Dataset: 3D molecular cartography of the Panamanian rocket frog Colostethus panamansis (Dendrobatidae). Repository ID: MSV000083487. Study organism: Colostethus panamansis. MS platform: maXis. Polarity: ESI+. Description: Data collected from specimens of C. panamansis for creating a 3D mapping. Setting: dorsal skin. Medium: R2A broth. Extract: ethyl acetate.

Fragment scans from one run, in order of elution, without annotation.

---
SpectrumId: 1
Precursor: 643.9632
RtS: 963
mass: [175.115,176.071,245.961,302.882,360.891,393.955,444.862,450.941,453.988,457.810,462.762,471.809,476.346,477.011,480.980,518.013,524.295,539.995,582.005,598.025,602.028,604.029]
intensity: [0.20,0.20,0.20,0.17,0.20,0.17,0.19,0.19,0.20,0.22,0.18,0.20,0.19,0.19,0.17,0.22,0.22,0.36,0.18,0.23,1.00,0.18]

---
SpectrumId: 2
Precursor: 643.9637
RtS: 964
mass: [191.990,291.020,332.947,341.809,351.988,366.874,368.311,378.814,394.791,410.829,439.848,445.294,459.089,466.779,473.313,531.966,532.723,553.719,567.909,582.021,594.733,602.022]
intensity: [0.23,0.20,0.22,0.18,0.26,0.19,0.26,0.19,0.18,0.21,0.27,0.19,0.18,0.22,0.18,0.18,0.18,0.25,0.19,0.20,0.23,1.00]

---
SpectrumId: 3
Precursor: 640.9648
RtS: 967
mass: [139.009,269.971,318.894,419.845,434.358,468.478,476.793,529.744,538.011,538.067,540.001,565.667,601.966,602.019,626.786,638.005]
intensity: [0.11,0.13,0.13,0.18,0.11,0.11,0.10,0.11,0.14,0.16,0.25,0.10,0.12,1.00,0.11,0.11]

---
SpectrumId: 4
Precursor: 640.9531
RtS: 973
mass: [121.015,287.952,427.511,428.804,455.747,457.163,457.979,500.015,511.808,570.776,602.018]
intensity: [0.26,0.29,0.24,0.21,0.20,0.27,0.24,0.29,0.21,0.22,1.00]

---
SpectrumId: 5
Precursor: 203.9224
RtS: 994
mass: [131.909,132.903,137.094,149.909,150.900,150.916,151.900,166.929,166.947,167.914,168.923,181.894,184.913,184.956,185.043,185.925,186.928,201.930]
intensity: [0.24,0.18,0.16,0.18,0.19,0.29,0.24,0.27,0.38,1.00,0.53,0.26,0.22,0.44,0.17,0.74,0.34,0.19]

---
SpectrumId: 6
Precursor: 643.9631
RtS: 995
mass: [176.930,226.967,345.953,399.824,411.824,438.112,445.978,525.785,557.755,590.783,602.022]
intensity: [0.40,0.34,0.39,0.38,0.34,0.56,0.38,0.43,0.42,0.34,1.00]

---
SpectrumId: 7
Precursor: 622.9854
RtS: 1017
mass: [269.935,287.944,289.943,329.959,331.952,333.949,349.965,351.959,353.955,373.964,393.971,395.968,413.977,415.973,455.988,457.985,475.995,477.989,478.987,540.005,541.008,558.017,559.015]
intensity: [0.05,0.04,0.08,0.05,0.09,0.04,0.04,0.08,0.04,0.05,0.24,0.04,0.13,0.14,0.18,0.07,0.24,0.36,0.04,1.00,0.11,0.32,0.04]

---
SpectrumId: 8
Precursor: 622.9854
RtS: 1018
mass: [269.936,274.932,287.948,289.942,290.926,291.941,309.951,329.958,331.953,333.951,351.958,373.962,393.971,413.976,415.972,416.961,455.986,457.980,475.994,477.989,478.985,540.006,541.008,558.016,559.016]
intensity: [0.04,0.04,0.06,0.07,0.05,0.04,0.04,0.05,0.11,0.04,0.09,0.04,0.21,0.15,0.13,0.04,0.20,0.07,0.23,0.38,0.06,1.00,0.09,0.34,0.04]

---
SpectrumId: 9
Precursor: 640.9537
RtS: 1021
mass: [209.016,220.960,361.900,404.882,405.251,437.922,457.002,478.728,492.770,499.849,527.781,560.949,602.022]
intensity: [0.20,0.29,0.19,0.24,0.19,0.20,0.23,0.26,0.22,0.19,0.20,0.24,1.00]

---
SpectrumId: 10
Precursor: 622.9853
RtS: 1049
mass: [125.991,269.936,289.942,291.937,331.953,351.959,353.953,373.964,393.969,395.967,413.975,415.973,455.987,457.982,475.993,477.989,478.989,540.005,541.009,558.015,559.019]
intensity: [0.04,0.05,0.07,0.05,0.13,0.08,0.05,0.06,0.24,0.05,0.18,0.13,0.18,0.06,0.20,0.35,0.05,1.00,0.11,0.35,0.05]

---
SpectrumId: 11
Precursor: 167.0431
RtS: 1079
mass: [103.051,103.080,105.978,115.004,116.001,120.078,121.082,122.992,132.973,133.011,134.009,135.010,142.067,149.044,150.054,151.024,152.025,153.025]
intensity: [0.03,0.03,0.03,0.07,0.04,0.06,0.05,0.04,0.04,0.50,0.05,0.04,0.03,0.06,0.03,1.00,0.22,0.07]

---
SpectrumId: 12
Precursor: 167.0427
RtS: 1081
mass: [107.075,115.004,116.969,119.002,132.005,133.012,134.017,149.046,151.023]
intensity: [0.13,0.56,0.16,0.19,0.21,0.61,0.28,0.16,1.00]

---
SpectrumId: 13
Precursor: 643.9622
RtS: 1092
mass: [113.070,131.122,182.983,223.073,246.956,263.112,296.055,331.258,335.135,353.852,367.296,385.304,394.762,432.003,435.043,437.081,453.859,455.948,460.797,464.794,469.048,470.108,480.356,481.084,491.792,495.902,505.902,526.706,595.985,602.016]
intensity: [0.19,0.20,0.25,0.19,0.20,0.22,0.22,0.21,0.28,0.19,1.00,0.38,0.19,0.21,0.20,0.19,0.25,0.22,0.29,0.29,0.22,0.19,0.25,0.22,0.19,0.20,0.23,0.25,0.23,0.85]

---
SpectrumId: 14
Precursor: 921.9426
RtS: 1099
mass: [118.975,217.041,217.094,229.078,237.070,260.129,295.183,297.885,302.127,330.853,351.099,395.958,431.175,435.921,451.095,477.310,490.857,528.823,542.922,579.060,622.024,626.776,661.622,741.328,746.151,747.783,778.501,799.450,804.373,854.297,921.937]
intensity: [0.90,0.49,0.53,0.71,0.68,0.50,0.65,0.69,0.63,0.51,0.48,0.57,0.48,0.65,0.49,0.53,0.49,0.57,0.53,0.48,0.48,0.65,0.64,0.55,0.49,0.65,0.62,0.66,0.55,0.52,1.00]

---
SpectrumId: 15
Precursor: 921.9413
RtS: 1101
mass: [129.057,175.067,203.062,225.076,229.048,253.031,254.075,284.833,306.073,315.178,332.169,412.730,543.818,577.237,602.034,607.698,608.158,613.800,622.040,644.001,712.092,747.020,789.089,792.135,831.433]
intensity: [0.82,0.90,0.93,0.73,0.74,0.88,0.89,0.75,0.76,0.91,0.97,1.00,0.69,0.81,0.69,0.73,0.86,0.67,0.68,0.84,0.76,0.79,0.85,0.73,0.76]

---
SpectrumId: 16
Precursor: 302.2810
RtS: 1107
mass: [137.067,139.096,191.064,204.105,205.002,227.036,242.279,266.999,268.974,284.287,285.295,285.853]
intensity: [0.56,0.37,0.42,0.47,0.41,0.38,0.47,0.48,0.45,1.00,0.32,0.34]

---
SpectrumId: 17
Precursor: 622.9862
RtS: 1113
mass: [287.946,289.939,290.926,329.958,331.952,351.958,352.948,353.953,393.971,395.966,413.977,415.972,455.984,457.982,475.993,477.990,478.988,540.005,541.008,558.016]
intensity: [0.04,0.06,0.04,0.05,0.14,0.09,0.05,0.04,0.21,0.05,0.15,0.15,0.19,0.07,0.25,0.36,0.06,1.00,0.09,0.27]

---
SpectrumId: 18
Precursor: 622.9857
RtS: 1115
mass: [269.937,287.949,289.943,290.928,309.954,331.952,333.947,351.958,352.945,353.952,393.971,395.963,413.976,415.970,455.990,457.981,475.993,477.989,478.982,540.006,541.009,558.017]
intensity: [0.07,0.04,0.06,0.06,0.05,0.16,0.05,0.12,0.05,0.05,0.23,0.05,0.15,0.15,0.22,0.05,0.26,0.37,0.05,1.00,0.12,0.36]

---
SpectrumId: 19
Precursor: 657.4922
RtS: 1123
mass: [95.085,97.109,99.079,109.098,114.056,131.080,132.063,132.082,134.101,135.116,149.094,157.059,174.016,209.129,222.111,233.223,237.112,281.079,335.311,340.306,351.176,357.306,363.299,364.272,380.342,381.308,382.311,383.314,386.273,399.322,400.327,417.327,439.215,451.278,639.522,655.351]
intensity: [0.02,0.03,0.02,0.02,0.14,1.00,0.04,0.12,0.03,0.04,0.07,0.02,0.02,0.03,0.02,0.06,0.03,0.02,0.03,0.02,0.02,0.03,0.07,0.03,0.02,0.81,0.21,0.04,0.02,0.20,0.04,0.08,0.02,0.02,0.03,0.03]

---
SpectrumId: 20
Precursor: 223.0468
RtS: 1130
mass: [96.934,151.025,161.119,165.020,179.080,182.190,182.976,190.999,207.028,208.031,209.011]
intensity: [0.30,0.27,0.36,0.59,0.28,0.26,0.38,1.00,0.39,0.45,0.75]

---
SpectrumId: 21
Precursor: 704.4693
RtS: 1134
mass: [95.091,109.099,111.080,121.099,123.048,123.077,125.094,137.127,140.063,149.130,155.013,157.087,209.118,218.054,221.223,222.236,239.238,240.241,251.166,251.240,253.132,283.287,294.274,305.185,313.285,325.275,327.288,339.146,341.167,363.183,363.207,464.333,474.204,563.503,564.508,565.509]
intensity: [0.07,0.17,0.04,0.06,0.08,0.04,0.05,0.04,0.04,0.12,0.04,0.04,0.04,0.04,0.05,0.04,0.05,0.04,0.04,0.08,0.07,0.05,0.11,0.04,0.07,0.04,0.04,0.04,0.04,0.06,0.05,0.04,0.04,1.00,0.55,0.16]

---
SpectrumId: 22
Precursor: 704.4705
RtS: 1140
mass: [96.088,113.060,123.082,133.091,137.132,143.116,147.080,149.130,155.099,168.140,173.103,177.162,197.081,213.152,214.029,217.058,221.226,229.051,233.227,239.165,239.237,251.234,281.094,289.246,294.279,313.274,402.228,429.282,441.205,459.283,520.251,545.402,563.505,564.448,564.506,565.514]
intensity: [0.06,0.04,0.04,0.04,0.05,0.03,0.03,0.03,0.04,0.05,0.04,0.04,0.03,0.04,0.04,0.04,0.04,0.04,0.05,0.04,0.11,0.05,0.03,0.04,0.06,0.07,0.04,0.04,0.04,0.04,0.03,0.04,1.00,0.04,0.37,0.09]

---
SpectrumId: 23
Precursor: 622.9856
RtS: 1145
mass: [125.991,274.934,289.942,291.937,329.957,331.953,333.952,349.967,351.960,373.962,393.971,395.970,413.974,415.973,455.989,475.994,477.989,478.989,540.006,541.007,558.016]
intensity: [0.07,0.04,0.06,0.04,0.07,0.14,0.05,0.05,0.08,0.05,0.19,0.05,0.11,0.13,0.22,0.21,0.29,0.05,1.00,0.11,0.29]

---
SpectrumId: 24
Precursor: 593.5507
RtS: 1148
mass: [125.052,141.092,175.109,213.099,243.001,265.056,265.148,279.194,281.287,282.279,295.113,308.291,309.327,310.310,311.187,311.313,312.308,325.321,327.336,328.343,375.132,377.232,493.106,591.324]
intensity: [0.02,0.02,0.02,0.03,0.02,0.02,0.03,0.02,0.02,0.03,0.02,0.03,0.14,1.00,0.03,0.21,0.02,0.02,0.21,0.04,0.03,0.02,0.02,0.02]

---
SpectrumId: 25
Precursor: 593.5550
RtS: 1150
mass: [134.074,169.046,247.169,282.282,309.324,310.309,311.313,312.314,327.337,328.342,477.164]
intensity: [0.03,0.03,0.02,0.02,0.18,1.00,0.23,0.05,0.24,0.07,0.02]

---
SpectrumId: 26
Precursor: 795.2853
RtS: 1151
mass: [111.076,115.072,125.054,129.090,131.034,131.082,169.117,173.081,178.123,183.096,198.146,211.116,213.062,232.100,263.122,278.173,279.157,288.149,296.100,297.132,335.299,369.249,381.229,498.397,566.276,599.302,683.570,705.352,706.353,707.337,719.750,749.339,792.283,792.355,792.544,793.360]
intensity: [0.18,0.32,0.18,0.21,0.17,0.17,0.15,0.27,0.19,0.17,0.20,0.20,0.16,0.15,0.31,0.19,0.18,0.30,0.17,0.20,0.17,0.18,0.16,0.16,0.17,0.16,0.17,1.00,0.35,0.18,0.17,0.19,0.16,0.18,0.23,0.18]

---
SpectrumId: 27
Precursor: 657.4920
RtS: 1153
mass: [114.056,131.083,132.067,132.088,149.089,150.094,157.071,163.144,175.070,185.093,211.198,235.740,239.132,240.091,250.125,251.170,255.094,318.276,320.251,333.333,340.301,349.322,358.244,363.311,379.302,381.311,382.311,383.296,383.332,397.336,399.325,400.325,599.500,619.350,639.527,655.555]
intensity: [0.19,0.78,0.12,0.08,0.06,0.05,0.05,0.05,0.08,0.05,0.06,0.07,0.05,0.05,0.05,0.05,0.07,0.05,0.06,0.06,0.07,0.05,0.05,0.08,0.10,1.00,0.37,0.06,0.06,0.09,0.30,0.05,0.05,0.06,0.11,0.12]

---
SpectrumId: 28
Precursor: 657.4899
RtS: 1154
mass: [111.119,114.054,123.039,129.102,130.086,131.081,132.066,144.063,147.112,149.086,156.063,157.056,177.164,193.191,221.110,233.224,251.238,265.258,289.173,295.169,301.221,308.293,363.298,377.322,381.310,382.317,383.312,395.173,397.339,399.322,400.317,417.335,639.520,655.251,655.507,655.570]
intensity: [0.07,0.22,0.08,0.08,0.07,0.85,0.07,0.06,0.11,0.12,0.06,0.10,0.07,0.07,0.06,0.12,0.07,0.06,0.06,0.05,0.06,0.08,0.08,0.06,1.00,0.20,0.16,0.06,0.28,0.22,0.11,0.09,0.09,0.07,0.06,0.19]

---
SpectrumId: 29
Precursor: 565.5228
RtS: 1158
mass: [103.123,118.088,123.042,132.043,151.147,173.134,183.004,183.101,221.115,272.118,281.294,282.277,283.280,289.015,291.198,296.295,299.306,300.305,309.009,309.325,310.308,311.311,321.222,327.337,335.170,351.170,359.146,360.087,361.279,393.159,456.274,477.221,491.362,494.267,517.256,518.375]
intensity: [0.04,0.05,0.04,0.06,0.04,0.05,0.03,0.04,0.04,0.03,0.14,1.00,0.19,0.04,0.03,0.04,0.25,0.05,0.05,0.16,0.94,0.17,0.04,0.14,0.05,0.06,0.06,0.05,0.04,0.05,0.04,0.04,0.04,0.04,0.04,0.04]

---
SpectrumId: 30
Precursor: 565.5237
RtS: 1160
mass: [99.047,127.080,135.113,151.058,165.072,173.079,208.109,210.196,211.133,223.027,229.145,247.098,252.131,258.006,281.295,282.277,282.340,283.281,299.307,309.321,310.313,311.313,321.208,327.337,328.340,335.077,350.342,369.199,379.206,391.318,393.259,412.343,415.194,477.199,519.242,563.353]
intensity: [0.05,0.05,0.05,0.05,0.04,0.11,0.04,0.05,0.04,0.05,0.04,0.05,0.05,0.05,0.14,0.95,0.04,0.15,0.16,0.19,1.00,0.23,0.04,0.12,0.06,0.05,0.04,0.05,0.06,0.05,0.04,0.07,0.05,0.04,0.05,0.04]

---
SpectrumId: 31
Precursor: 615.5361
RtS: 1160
mass: [96.037,109.103,119.083,123.046,165.050,171.061,175.030,182.193,185.139,187.141,237.125,247.217,269.133,271.114,281.053,282.199,283.263,298.242,299.170,301.073,321.241,334.132,351.221,352.119,371.227,429.052,449.121,490.270,501.230,593.287,597.408,613.152,613.556]
intensity: [0.45,0.35,0.40,0.56,0.53,0.35,0.49,0.38,0.46,0.37,0.43,0.36,0.54,0.35,0.39,0.38,0.49,0.38,0.39,0.56,0.39,0.37,0.39,0.37,0.42,1.00,0.38,0.49,0.44,0.47,0.48,0.35,0.54]

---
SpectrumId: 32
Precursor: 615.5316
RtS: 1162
mass: [101.074,122.017,124.084,127.078,137.091,138.055,153.051,167.106,179.069,187.149,209.080,210.080,231.154,233.153,243.042,255.115,255.222,264.979,299.157,310.176,311.139,326.020,327.336,340.246,353.219,367.035,371.309,421.169,491.468,600.493,613.585]
intensity: [0.40,0.43,0.55,0.46,0.41,0.57,0.45,0.61,0.39,0.33,0.36,0.36,0.35,0.47,0.43,0.60,0.46,0.38,0.40,0.40,0.37,0.41,0.33,0.41,0.33,0.38,0.45,0.47,0.35,0.40,1.00]

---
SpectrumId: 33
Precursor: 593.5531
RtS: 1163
mass: [308.288,309.325,310.309,311.315,327.337,328.339]
intensity: [0.02,0.17,1.00,0.18,0.31,0.05]

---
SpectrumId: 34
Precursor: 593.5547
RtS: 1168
mass: [309.327,310.310,311.312,327.338,328.340,355.363,591.282]
intensity: [0.14,1.00,0.16,0.23,0.04,0.02,0.02]

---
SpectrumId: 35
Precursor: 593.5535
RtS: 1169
mass: [282.281,309.325,310.309,311.314,312.311,327.336,328.339,388.242]
intensity: [0.03,0.18,1.00,0.18,0.02,0.20,0.05,0.04]

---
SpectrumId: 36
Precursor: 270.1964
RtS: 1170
mass: [98.060,103.124,103.967,126.081,127.094,140.104,142.110,167.117,168.099,170.089,179.123,189.139,201.130,207.151,212.128,218.053,223.087,224.128,225.159,226.113,226.151,228.127,231.156]
intensity: [0.09,0.06,0.06,0.06,0.09,0.10,0.05,0.19,0.22,0.06,0.07,0.07,0.07,0.14,0.07,0.05,0.06,0.09,1.00,0.05,0.31,0.08,0.07]

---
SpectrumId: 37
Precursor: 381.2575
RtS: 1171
mass: [98.062,103.040,112.072,126.088,141.062,146.067,150.093,168.093,178.086,179.101,180.098,182.121,193.111,206.114,224.090,233.113,234.113,236.124,238.155,250.134,251.085,261.162,263.167,276.148,277.142,279.167,280.173,291.133,291.169,292.174,297.228,306.210,336.228,337.227,338.240,379.273]
intensity: [0.11,0.08,0.10,0.10,0.09,0.08,0.10,0.06,0.18,0.11,0.08,0.11,0.08,0.09,0.09,0.10,0.35,0.10,0.07,0.07,0.10,0.07,0.15,0.07,0.07,0.19,0.14,0.15,1.00,0.20,0.09,0.08,0.74,0.18,0.07,0.12]

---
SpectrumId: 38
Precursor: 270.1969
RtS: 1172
mass: [98.061,112.070,121.064,126.090,135.076,140.106,151.108,153.125,165.096,167.092,167.116,168.101,169.801,171.107,182.117,186.088,189.108,191.179,195.136,206.081,207.149,207.173,208.151,225.160,226.158,231.170]
intensity: [0.14,0.07,0.04,0.03,0.05,0.21,0.05,0.04,0.07,0.05,0.10,0.28,0.05,0.05,0.04,0.04,0.05,0.04,0.07,0.04,0.11,0.05,0.06,1.00,0.16,0.05]

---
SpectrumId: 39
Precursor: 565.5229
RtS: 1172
mass: [107.086,111.069,123.115,131.030,163.109,183.101,212.149,219.086,228.190,229.054,237.216,241.040,253.080,255.107,265.104,277.208,281.296,282.279,283.281,299.301,301.113,309.329,310.310,311.314,322.322,327.339,328.339,337.203,339.140,391.167,428.196,458.161,477.199,492.271,509.277,509.303]
intensity: [0.03,0.03,0.03,0.03,0.03,0.03,0.03,0.04,0.03,0.04,0.03,0.04,0.03,0.03,0.05,0.03,0.22,0.73,0.28,0.20,0.03,0.17,1.00,0.23,0.03,0.24,0.08,0.06,0.03,0.03,0.03,0.03,0.04,0.03,0.03,0.03]

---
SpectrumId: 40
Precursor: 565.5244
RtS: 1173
mass: [99.040,131.121,143.095,165.093,197.121,203.100,208.107,229.037,235.100,237.107,265.143,269.134,281.298,282.279,283.282,284.273,294.142,299.307,300.309,307.221,307.296,309.324,310.309,311.312,312.319,318.176,327.335,328.339,366.267,377.196,407.266,432.092,475.178,477.210,518.244,563.563]
intensity: [0.03,0.03,0.03,0.02,0.03,0.03,0.02,0.02,0.03,0.03,0.04,0.03,0.11,1.00,0.18,0.03,0.03,0.21,0.06,0.02,0.03,0.14,0.84,0.11,0.04,0.03,0.25,0.04,0.02,0.02,0.02,0.02,0.03,0.04,0.02,0.03]
